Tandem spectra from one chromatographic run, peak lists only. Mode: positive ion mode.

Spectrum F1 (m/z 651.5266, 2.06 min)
59.0638:7 59.0717:6 184.0704:7 195.0336:14 219.1740:3 372.2334:19 373.2341:28 377.0880:7 468.1655:14 511.3448:17 511.3769:8 595.2507:20 634.3059:18 651.5267:100

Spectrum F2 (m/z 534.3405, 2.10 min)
104.1048:3 105.1104:1 146.9823:3 215.1404:2 223.0533:1 244.9924:2 321.0312:5 328.2866:2 329.2883:2 335.1724:3 377.0908:9 433.1534:58 439.1317:2 474.2654:9 475.2702:33 478.2152:4 489.2073:7 517.2567:3 534.3407:100

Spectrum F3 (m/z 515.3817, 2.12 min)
59.0612:11 100.1100:3 104.1050:5 184.0767:14 452.4201:5 458.1529:13 462.4100:7 498.4309:10 515.3762:100

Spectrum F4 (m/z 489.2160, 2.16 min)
147.0193:13 175.0147:5 241.0612:3 244.9894:2 321.0273:40 377.0907:100 433.1523:59 489.2123:76

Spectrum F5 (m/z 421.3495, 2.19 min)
89.0659:15 133.0892:51 177.1115:4 214.9547:14 239.1507:100 260.1519:10 326.0416:6 330.1702:6 338.9794:12

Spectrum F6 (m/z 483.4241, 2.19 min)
89.0612:25 90.0637:4 104.1080:3 133.0861:33 134.0904:10 177.1126:18 178.1162:6 195.1218:4 196.1232:3 221.1331:4 239.1510:4 240.1550:4 266.1593:2 283.1763:100 284.0171:2 284.1790:91 466.3827:64 481.8652:5

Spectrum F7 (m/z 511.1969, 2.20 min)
86.0961:3 104.1083:10 105.1127:3 125.0000:3 166.0631:2 184.0742:59 185.0765:11 258.1096:3 327.2868:3 328.2940:3 434.2740:1 455.1358:35 492.3472:3 493.3484:25 511.1972:100

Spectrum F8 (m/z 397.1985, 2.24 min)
69.0360:4 91.0571:7 119.0861:52 133.0624:5 135.0798:7 149.0189:13 149.0280:5 150.0248:5 172.9909:4 173.0907:3 175.0146:6 196.1252:4 199.1161:3 217.1266:3 249.0751:5 263.1394:10 295.1948:12 296.1954:35 314.1947:8 314.2120:4 315.1635:13 317.2834:9 335.2913:10 352.3213:8 356.1949:13 356.2245:5 380.2206:18 397.1960:100

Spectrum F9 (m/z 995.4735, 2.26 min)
321.0255:7 377.0858:21 377.1146:2 378.0923:14 433.1558:37 434.1559:33 489.2161:90 489.2536:2 490.2170:100 506.2396:38 507.2444:37 546.2971:3 865.2953:5 866.2893:11 866.3039:6 866.3388:6 921.3429:4 922.3502:3 922.3909:13 978.4263:21

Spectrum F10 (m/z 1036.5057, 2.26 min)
119.0860:4 397.2018:6 411.1801:3 531.2726:100 547.2700:2 548.2971:42 1036.5027:36

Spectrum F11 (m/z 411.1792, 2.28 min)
133.0643:11 149.0223:6 150.0272:7 195.0342:2 217.0190:100 280.1623:3 308.1510:2 310.1680:19 370.1886:9 394.2264:8

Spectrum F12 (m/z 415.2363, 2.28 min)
119.0850:4 295.1940:100 313.2048:42 331.2163:3 355.2144:26 373.2278:7

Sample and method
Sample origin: Homo sapiens
Study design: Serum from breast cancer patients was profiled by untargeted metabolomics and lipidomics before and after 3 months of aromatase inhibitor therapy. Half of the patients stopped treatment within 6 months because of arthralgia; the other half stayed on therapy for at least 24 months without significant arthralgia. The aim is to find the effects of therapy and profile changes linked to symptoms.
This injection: clinical group: no significant arthralgia, stayed on therapy; method: positive mode; time: baseline; material: serum; treatment: before aromatase inhibitor therapy
Study: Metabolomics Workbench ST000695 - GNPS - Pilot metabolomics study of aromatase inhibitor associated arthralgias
